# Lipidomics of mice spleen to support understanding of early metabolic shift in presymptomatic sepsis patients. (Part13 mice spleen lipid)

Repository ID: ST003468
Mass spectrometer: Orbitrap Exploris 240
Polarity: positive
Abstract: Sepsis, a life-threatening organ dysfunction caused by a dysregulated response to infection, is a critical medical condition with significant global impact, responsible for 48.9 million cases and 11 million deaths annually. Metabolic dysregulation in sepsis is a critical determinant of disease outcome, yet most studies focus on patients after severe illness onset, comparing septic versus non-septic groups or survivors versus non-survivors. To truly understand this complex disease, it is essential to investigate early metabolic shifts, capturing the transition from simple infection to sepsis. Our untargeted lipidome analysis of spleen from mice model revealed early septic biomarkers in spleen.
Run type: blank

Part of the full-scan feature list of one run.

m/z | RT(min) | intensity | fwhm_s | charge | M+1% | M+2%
1256.427 | 13.41 | 2.6e5 | 7 | - | - | -
997.543 | 13.41 | 2.6e5 | 7 | - | - | -
1020.358 | 13.41 | 2.6e5 | 3 | - | - | -
1032.567 | 13.41 | 2.4e5 | 5 | - | - | -
1031.966 | 13.43 | 3.9e5 | 5 | - | - | -
862.973 | 13.43 | 2.9e5 | 4 | - | - | -
1055.182 | 13.43 | 2.6e5 | 5 | - | - | -
1043.975 | 13.43 | 2.5e5 | 7 | - | - | -
1031.766 | 13.43 | 2.4e5 | 6 | - | - | -
882.491 | 13.43 | 2.3e5 | 7 | - | - | -
1055.785 | 13.43 | 2.3e5 | 5 | - | - | -
872.482 | 13.43 | 2.3e5 | 5 | 2 | 120 | -
1043.376 | 13.43 | 2.2e5 | 3 | - | - | -
758.855 | 13.43 | 2.2e5 | 4 | - | - | -
1043.775 | 13.44 | 3.2e5 | 5 | - | - | -
853.299 | 13.44 | 2.5e5 | 5 | - | - | -
1055.585 | 13.44 | 2.3e5 | 5 | - | - | -
863.310 | 13.44 | 2.2e5 | 5 | - | - | -
1066.792 | 13.45 | 2.8e5 | 7 | - | - | -
742.414 | 13.45 | 2.4e5 | 4 | - | - | -
1314.720 | 13.45 | 2.3e5 | 3 | - | - | -
911.346 | 13.46 | 2.8e5 | 4 | 2 | 71 | -
1078.601 | 13.46 | 2.7e5 | 6 | - | - | -
1329.481 | 13.46 | 2.4e5 | 3 | - | - | -
1066.993 | 13.46 | 2.3e5 | 5 | - | - | -
1055.384 | 13.47 | 2.6e5 | 5 | - | - | -
1102.218 | 13.48 | 2.7e5 | 2 | - | - | -
1101.817 | 13.48 | 2.5e5 | 5 | - | - | -
1090.009 | 13.48 | 2.5e5 | 4 | - | - | -
783.873 | 13.48 | 2.5e5 | 3 | - | - | -
1066.591 | 13.48 | 2.3e5 | 5 | - | - | -
1113.226 | 13.49 | 2.2e5 | 5 | - | - | -
792.022 | 13.50 | 2.8e5 | 5 | - | - | -
930.691 | 13.50 | 2.5e5 | 4 | - | - | -
1125.033 | 13.50 | 2.5e5 | 3 | - | - | -
1124.833 | 13.50 | 2.2e5 | 4 | - | - | -
969.554 | 13.51 | 3.0e5 | 4 | - | - | -
1148.249 | 13.51 | 2.5e5 | 4 | - | - | -
964.779 | 13.51 | 2.4e5 | 28 | 1 | 65 | -
969.729 | 13.52 | 2.5e5 | 4 | - | - | -
548.504 | 13.54 | 6.4e5 | 14 | - | - | -
569.434 | 13.58 | 3.6e5 | 12 | 1 | 28 | 27
549.507 | 13.58 | 2.3e5 | 14 | - | - | -
966.317 | 13.59 | 8.2e5 | 4 | - | - | -
967.318 | 13.59 | 8.1e5 | 4 | 1 | 90 | 56
982.257 | 13.60 | 2.2e5 | 5 | 1 | 92 | 89
1146.326 | 13.63 | 4.5e6 | 4 | 1 | 106 | 105
1202.389 | 13.63 | 5.9e5 | 3 | 1 | 109 | 101
1188.359 | 13.63 | 2.5e5 | 4 | 1 | 103 | 78
936.269 | 13.63 | 2.2e5 | 3 | 1 | 88 | 79
758.222 | 13.67 | 1.4e6 | 5 | 1 | 76 | 59
814.284 | 13.67 | 2.2e5 | 4 | 1 | 78 | 62
663.454 | 13.81 | 2.2e6 | 66 | 1 | 49 | 13
746.326 | 13.81 | 6.6e5 | 4 | 1 | 31 | 12
730.353 | 13.81 | 2.4e5 | 3 | - | - | -
610.184 | 13.84 | 2.5e5 | 70 | - | - | -
698.255 | 13.92 | 5.5e5 | 7 | 1 | 61 | 44
1220.345 | 13.95 | 3.1e6 | 3 | 1 | 108 | -
1278.408 | 13.95 | 4.9e5 | 3 | 1 | 77 | 45
1276.408 | 13.95 | 3.8e5 | 3 | 1 | 100 | -
680.481 | 13.97 | 1.4e6 | 65 | - | - | -
537.535 | 13.98 | 2.3e5 | 57 | - | - | -
1040.336 | 14.00 | 6.9e5 | 4 | 1 | 97 | 95
701.409 | 14.01 | 4.4e5 | 59 | 1 | 51 | -
681.484 | 14.03 | 7.6e5 | 65 | - | - | -
593.598 | 14.07 | 4.3e5 | 7 | 1 | 43 | -
666.687 | 14.08 | 4.8e5 | 8 | 1 | 48 | -
710.519 | 14.08 | 2.2e5 | 51 | - | - | -
610.625 | 14.14 | 3.0e5 | 60 | - | - | -
685.436 | 14.15 | 1.0e6 | 60 | 1 | 50 | -
736.543 | 14.17 | 1.2e7 | 65 | 1 | 53 | 14
832.241 | 14.18 | 1.5e6 | 3 | 1 | 77 | 70
1294.364 | 14.23 | 2.1e6 | 4 | 1 | 121 | -
1350.427 | 14.23 | 3.4e5 | 3 | 1 | 130 | -
619.528 | 14.29 | 3.1e5 | 6 | 1 | 44 | -
647.458 | 14.30 | 3.4e5 | 8 | 1 | 49 | 11
1114.355 | 14.32 | 4.6e5 | 4 | 1 | 107 | -
610.661 | 14.37 | 6.5e5 | 4 | 1 | 42 | -
537.572 | 14.37 | 5.2e5 | 4 | 1 | 40 | -
774.358 | 14.38 | 6.5e5 | 3 | 1 | 39 | 16
772.274 | 14.39 | 2.4e5 | 5 | 1 | 68 | 63
656.583 | 14.44 | 2.5e5 | 18 | 1 | 52 | -
1424.446 | 14.47 | 2.5e5 | 4 | 1 | 114 | -
1368.383 | 14.48 | 1.2e6 | 5 | 1 | 126 | -
906.260 | 14.58 | 1.6e6 | 4 | 1 | 88 | 76
962.322 | 14.58 | 2.3e5 | 3 | 1 | 86 | 80
1189.374 | 14.61 | 4.0e5 | 4 | 1 | 98 | 68
1188.374 | 14.61 | 3.4e5 | 4 | - | - | -
1442.402 | 14.70 | 7.9e5 | 5 | 1 | 138 | -
647.559 | 14.80 | 2.6e5 | 5 | 1 | 43 | -
802.389 | 14.86 | 4.8e5 | 4 | 1 | 40 | 18
1262.393 | 14.86 | 2.3e5 | 4 | 1 | 124 | -
638.692 | 14.88 | 1.1e6 | 4 | 1 | 48 | 9
565.603 | 14.88 | 8.5e5 | 4 | 1 | 44 | 9
980.278 | 14.91 | 1.7e6 | 3 | 1 | 91 | 84
1036.341 | 14.91 | 3.1e5 | 3 | 1 | 85 | 88
684.614 | 14.92 | 3.5e5 | 15 | 1 | 43 | -
772.685 | 14.96 | 1.9e7 | 6 | 1 | 55 | 17
699.596 | 14.96 | 1.5e7 | 5 | 1 | 47 | 13
721.577 | 14.96 | 1.0e7 | 6 | 1 | 44 | 14
